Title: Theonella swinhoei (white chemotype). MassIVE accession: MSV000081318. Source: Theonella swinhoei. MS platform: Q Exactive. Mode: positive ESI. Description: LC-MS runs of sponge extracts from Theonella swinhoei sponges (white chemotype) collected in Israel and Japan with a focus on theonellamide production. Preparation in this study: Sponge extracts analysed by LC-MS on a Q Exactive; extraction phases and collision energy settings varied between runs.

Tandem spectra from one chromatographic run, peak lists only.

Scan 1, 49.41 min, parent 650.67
> 175.1330 0.047
> 250.2527 0.076
> 264.2683 0.422
> 265.2722 0.076
> 278.2840 0.240
> 279.2878 0.050
> 283.2628 0.040
> 284.2662 0.040
> 303.3043 0.043
> 312.3257 1.000
> 313.3289 0.259
> 321.3143 0.043
> 338.3418 0.062

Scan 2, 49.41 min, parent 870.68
> 227.2005 0.951
> 228.2036 0.185
> 255.2317 1.000
> 256.2348 0.234

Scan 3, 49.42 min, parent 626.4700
> 175.1330 0.066
> 227.2005 0.074
> 312.3258 1.000
> 313.3290 0.706
> 314.3320 0.106
> 626.4680 0.595

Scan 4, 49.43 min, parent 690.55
> 157.1223 0.053
> 171.1379 0.778
> 172.1412 0.087
> 175.1329 0.149
> 227.2004 0.434
> 228.2040 0.043
> 233.1746 0.069
> 268.2631 0.059
> 280.2632 0.088
> 282.2788 0.326
> 283.2616 0.044
> 294.2792 0.049
> 309.2785 1.000
> 310.2817 0.229

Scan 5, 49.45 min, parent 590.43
> 163.1481 0.106
> 165.0911 0.050
> 167.1431 0.047
> 173.1174 0.061
> 174.0716 0.047
> 175.1330 1.000
> 176.1366 0.119
> 177.1122 0.066
> 177.1637 0.052
> 181.1586 0.040
> 199.1693 0.055
> 219.2109 0.161
> 227.2004 0.328
> 233.1744 0.443
> 234.1782 0.071
> 237.2214 0.096
> 247.2052 0.079
> 251.1854 0.062
> 255.2314 0.067
> 283.2631 0.040
> 291.2300 0.079
> 307.2623 0.150
> 309.2269 0.077
> 309.2775 0.055
> 312.3260 0.204
> 321.1705 0.069
> 321.2782 0.147
> 341.2366 0.045
> 357.3498 0.046
> 367.2678 0.066
> 415.2633 0.092
> 449.3988 0.066
> 505.3326 0.049
> 555.3826 0.066
> 563.3768 0.054
> 572.5314 0.043

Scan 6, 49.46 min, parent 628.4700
> 149.0234 0.105
> 157.1223 0.085
> 175.1329 0.189
> 227.2003 0.293
> 228.2036 0.055
> 233.1745 0.074
> 264.2686 0.082
> 276.2685 0.062
> 278.2840 0.113
> 312.3256 0.121
> 313.3286 0.139
> 314.3321 0.092
> 355.0691 0.044
> 626.4680 1.000
> 628.4720 0.057

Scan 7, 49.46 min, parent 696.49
> 175.1328 0.081
> 191.1424 0.044
> 299.2577 0.135
> 312.3255 1.000
> 356.2111 0.054
> 523.4717 0.438
> 524.4751 0.224
> 525.4780 0.053

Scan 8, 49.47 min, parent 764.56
> 159.1382 0.043
> 163.1480 0.045
> 167.0338 0.041
> 175.1329 0.416
> 176.1360 0.041
> 177.1128 0.041
> 184.0733 0.363
> 199.1691 0.101
> 225.0428 0.042
> 227.2003 0.176
> 233.1745 0.182
> 238.2529 0.118
> 252.2686 0.084
> 255.2323 0.047
> 256.2631 0.075
> 264.2683 0.051
> 269.2476 0.069
> 270.2790 0.068
> 278.2840 0.052
> 283.2630 0.056
> 299.0620 0.069
> 307.2629 0.232
> 308.2655 0.056
> 309.2781 0.078
> 312.3257 1.000
> 313.3292 0.240
> 328.2844 0.047
> 338.3414 0.040
> 342.3001 0.177
> 343.3038 0.056
> 392.2547 0.051
> 410.2664 0.060
> 424.2806 0.054
> 523.4706 0.057
> 537.4871 0.060
> 591.5467 0.061

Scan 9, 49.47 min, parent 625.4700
> 312.3257 1.000
> 313.3286 0.279
> 625.4645 0.492

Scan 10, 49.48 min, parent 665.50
> 157.1223 0.051
> 171.1380 0.686
> 172.1413 0.091
> 175.1329 0.110
> 227.2004 0.311
> 228.2038 0.054
> 233.1744 0.050
> 264.2684 0.186
> 265.2718 0.044
> 276.2684 0.109
> 278.2841 0.392
> 279.2875 0.091
> 283.2629 1.000
> 284.2662 0.229
> 312.3256 0.044
> 359.0282 0.059

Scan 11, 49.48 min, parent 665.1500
> 157.1223 0.048
> 171.1379 0.688
> 172.1412 0.090
> 175.1329 0.122
> 227.2004 0.295
> 228.2039 0.052
> 233.1744 0.052
> 264.2683 0.177
> 276.2685 0.098
> 278.2841 0.348
> 279.2875 0.071
> 283.2628 1.000
> 284.2661 0.235

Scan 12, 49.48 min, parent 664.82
> 157.1223 0.048
> 171.1379 0.665
> 172.1413 0.077
> 175.1329 0.116
> 227.2004 0.291
> 228.2039 0.051
> 233.1743 0.052
> 264.2683 0.165
> 276.2685 0.105
> 278.2840 0.339
> 279.2876 0.067
> 283.2628 1.000
> 284.2661 0.211

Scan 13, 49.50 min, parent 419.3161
> 57.0707 0.170
> 69.0706 0.066
> 71.0863 0.283
> 81.0705 0.133
> 85.1017 0.164
> 95.0860 0.118
> 107.0859 0.045
> 109.1015 0.103
> 121.1015 0.043
> 123.1170 0.049
> 149.0233 1.000
> 150.0267 0.102

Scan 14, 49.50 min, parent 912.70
> 199.1693 0.803
> 200.1726 0.101
> 227.2005 1.000
> 228.2039 0.048
> 255.2317 0.383
> 256.2350 0.051
> 283.2630 0.880
> 284.2663 0.175
> 312.3254 0.047

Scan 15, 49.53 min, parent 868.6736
> 227.2005 1.000
> 228.2038 0.161
> 255.2317 0.982
> 256.2351 0.163

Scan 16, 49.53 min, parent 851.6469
> 227.2005 0.992
> 228.2039 0.143
> 255.2317 1.000
> 256.2350 0.178

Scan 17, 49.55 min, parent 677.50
> 149.0231 0.069
> 149.1324 0.143
> 157.1222 0.221
> 163.1480 0.110
> 171.1376 0.075
> 175.1329 0.600
> 177.1636 0.221
> 184.0730 0.063
> 187.1116 0.181
> 189.1638 0.086
> 191.1795 0.061
> 227.2003 0.170
> 233.1746 0.271
> 259.2419 0.208
> 264.2683 0.139
> 268.2632 1.000
> 269.2668 0.150
> 276.2686 0.061
> 278.2837 0.196
> 282.2788 0.703
> 283.2839 0.086
> 290.2833 0.090
> 303.3043 0.113
> 307.2621 0.104
> 309.2786 0.076
> 310.2813 0.074
> 312.3255 0.143
> 321.3145 0.131
> 322.3179 0.059
> 338.3412 0.184
> 339.3456 0.081
> 439.2040 0.106
> 493.2485 0.094
> 511.2609 0.208
> 549.3135 0.123
> 605.3740 0.058

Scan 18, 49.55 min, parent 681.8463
> 149.0232 0.066
> 157.1222 0.159
> 175.1329 0.493
> 176.1362 0.046
> 177.1639 0.057
> 191.1427 0.059
> 227.2002 0.073
> 233.1745 0.220
> 259.2416 0.065
> 264.2683 0.075
> 268.2636 0.056
> 273.2200 0.046
> 278.2836 0.118
> 282.2788 0.049
> 307.2623 0.084
> 312.3256 0.327
> 313.3285 0.047
> 336.1833 0.045
> 337.1833 0.050
> 338.2001 0.355
> 339.2018 0.097
> 341.2362 0.082
> 356.2113 1.000
> 357.2105 0.360
> 358.2136 0.044
> 359.0272 0.054
> 374.2220 0.334
> 375.2195 0.113
> 439.2019 0.051
> 447.2921 0.049
> 495.2675 0.070
> 511.2599 0.045
> 550.3156 0.043
> 563.3773 0.042
> 621.4183 0.068
> 679.4575 0.059

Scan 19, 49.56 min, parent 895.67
> 199.1693 0.824
> 200.1726 0.112
> 227.2005 0.256
> 233.1747 0.057
> 255.2317 0.267
> 256.2349 0.046
> 283.2629 1.000
> 284.2663 0.197
> 307.2629 0.041
> 312.3259 0.058

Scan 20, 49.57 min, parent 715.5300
> 149.0233 0.067
> 157.1223 0.100
> 175.1330 0.257
> 191.1430 0.135
> 195.0029 0.358
> 227.2004 0.174
> 233.1745 0.119
> 299.2574 0.072
> 300.2611 0.063
> 307.2629 0.073
> 309.2790 0.054
> 312.3258 0.113
> 313.3295 0.067
> 523.4724 0.281
> 524.4754 1.000
> 525.4786 0.301
> 526.4810 0.057

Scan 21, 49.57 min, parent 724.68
> 155.0104 0.045
> 157.1223 0.112
> 163.1481 0.073
> 175.1329 0.279
> 177.1638 0.044
> 184.0733 0.048
> 213.1848 0.057
> 227.2005 0.272
> 228.2039 0.057
> 233.1746 0.120
> 241.2160 0.214
> 242.2194 0.047
> 255.2316 0.170
> 256.2352 0.080
> 299.2580 0.110
> 303.3044 0.216
> 304.3075 0.048
> 307.2628 0.086
> 312.3259 0.208
> 313.2734 1.000
> 314.2767 0.247
> 321.3149 0.212
> 322.3181 0.048
> 338.1995 0.057
> 338.3414 0.325
> 339.3448 0.083
> 356.2114 0.152
> 357.2112 0.056
> 369.3359 0.074
> 447.2932 0.059
> 505.3338 0.047
> 535.4720 0.164
> 536.4758 0.069
> 537.4871 0.217
> 563.3766 0.046
> 621.4187 0.044

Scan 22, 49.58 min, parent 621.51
> 199.1692 0.196
> 227.2004 0.756
> 228.2038 0.139
> 255.2316 0.250
> 256.2350 0.053
> 312.3257 1.000

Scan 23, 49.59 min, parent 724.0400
> 155.0103 0.055
> 157.1223 0.128
> 163.1481 0.079
> 175.1329 0.313
> 177.1636 0.042
> 184.0729 0.043
> 191.1794 0.041
> 213.1847 0.069
> 227.2004 0.306
> 228.2039 0.055
> 233.1748 0.144
> 241.2160 0.247
> 242.2199 0.051
> 255.2316 0.372
> 256.2354 0.097
> 299.2573 0.092
> 303.3047 0.223
> 304.3074 0.041
> 307.2628 0.069
> 312.3253 0.144
> 313.2733 1.000
> 314.2772 0.256
> 321.3148 0.205
> 322.3177 0.046
> 338.2013 0.048
> 338.3415 0.318
> 339.3447 0.062
> 356.2110 0.110
> 357.2121 0.046
> 369.3349 0.055
> 447.2918 0.053
> 535.4727 0.145
> 536.4750 0.061
> 537.4882 0.155
> 563.3757 0.042
> 621.4182 0.046

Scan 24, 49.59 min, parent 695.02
> 151.1481 0.062
> 157.1222 0.086
> 175.1329 0.200
> 191.1431 0.049
> 207.2098 0.052
> 227.2004 0.051
> 233.1745 0.098
> 282.2778 0.054
> 299.2579 0.214
> 312.3261 0.045
> 511.2590 0.082
> 523.4718 1.000
> 524.4755 0.404
> 525.4788 0.048
> 567.3232 0.055

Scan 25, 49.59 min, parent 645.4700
> 157.1221 0.055
> 171.1379 0.636
> 175.1329 0.144
> 227.2004 0.243
> 233.1744 0.053
> 264.2683 0.689
> 265.2719 0.101
> 276.2683 0.473
> 277.2713 0.078
> 278.2840 0.241
> 279.2874 0.042
> 283.2628 1.000
> 312.3260 0.057

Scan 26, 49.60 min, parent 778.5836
> 167.0343 0.107
> 167.0554 0.172
> 171.1382 0.137
> 175.1331 1.000
> 184.0734 0.301
> 197.1537 0.179
> 223.0636 0.243
> 225.0428 0.305
> 227.2005 0.749
> 233.1747 0.493
> 255.2315 0.117
> 283.2630 0.382
> 285.0094 0.775
> 286.0097 0.296
> 287.0072 0.224
> 291.2166 0.127
> 299.0616 0.820
> 300.0621 0.355
> 301.0594 0.236
> 307.2631 0.294
> 309.2787 0.159
> 312.3260 0.704
> 313.3291 0.166
> 355.0698 0.690
> 356.0705 0.447
> 357.0681 0.346
> 359.0283 0.701
> 360.0287 0.376
> 361.0263 0.330
> 362.0259 0.096
> 505.3355 0.095
> 523.4725 0.143
> 563.3776 0.104
> 621.4199 0.117
> 679.4616 0.132
> 737.5038 0.115

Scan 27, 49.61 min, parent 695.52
> 151.1482 0.072
> 157.1224 0.087
> 175.1330 0.218
> 191.1432 0.079
> 207.2107 0.057
> 233.1747 0.110
> 299.2578 0.226
> 300.2612 0.047
> 312.3262 0.050
> 356.2113 0.044
> 511.2609 0.102
> 523.4722 1.000
> 524.4753 0.424
> 525.4784 0.077
> 567.3239 0.060

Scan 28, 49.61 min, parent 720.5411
> 149.0233 0.069
> 157.1223 0.195
> 159.1381 0.048
> 175.1330 0.546
> 176.1363 0.044
> 184.0735 0.063
> 195.0030 0.096
> 213.1848 0.154
> 227.2005 0.481
> 233.1747 0.283
> 241.2161 0.402
> 255.2317 1.000
> 256.2351 0.116
> 278.2840 0.055
> 291.2135 0.059
> 299.2576 0.073
> 307.2628 0.110
> 312.3258 0.150
> 313.2736 0.195
> 325.2734 0.041
> 447.2918 0.053
> 505.3350 0.055
> 563.3770 0.052
> 621.4172 0.062
> 679.4597 0.065

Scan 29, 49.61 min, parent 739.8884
> 157.1224 0.101
> 167.0555 0.075
> 175.1329 0.271
> 184.0733 0.043
> 225.0427 0.054
> 227.2003 0.073
> 233.1747 0.130
> 239.0947 0.058
> 255.2317 0.671
> 256.2349 0.139
> 299.0615 0.302
> 300.0623 0.059
> 307.2625 0.079
> 312.3259 0.169
> 313.2734 1.000
> 313.3245 0.042
> 314.2767 0.207
> 338.1998 0.143
> 344.9759 0.075
> 356.2114 0.444
> 357.2096 0.121
> 359.0280 0.138
> 374.2220 0.128
> 454.2634 0.141
> 455.2648 0.063
> 456.3040 0.068
> 511.2609 0.041
> 687.4951 0.075
> 737.5026 0.053

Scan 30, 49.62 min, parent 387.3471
> 55.0551 0.096
> 57.0343 0.087
> 57.0707 0.965
> 67.0550 0.225
> 69.0707 0.296
> 71.0863 1.000
> 72.0896 0.060
> 81.0705 0.440
> 83.0861 0.302
> 85.1018 0.632
> 89.0603 0.165
> 95.0861 0.689
> 96.0896 0.052
> 97.1017 0.295
> 99.1174 0.043
> 101.0602 0.120
> 109.1016 0.339
> 111.0445 0.147
> 111.1172 0.119
> 123.1171 0.131
> 129.0548 0.255
> 133.0860 0.063
> 147.0654 0.048
> 149.0234 0.084
> 369.3362 0.040
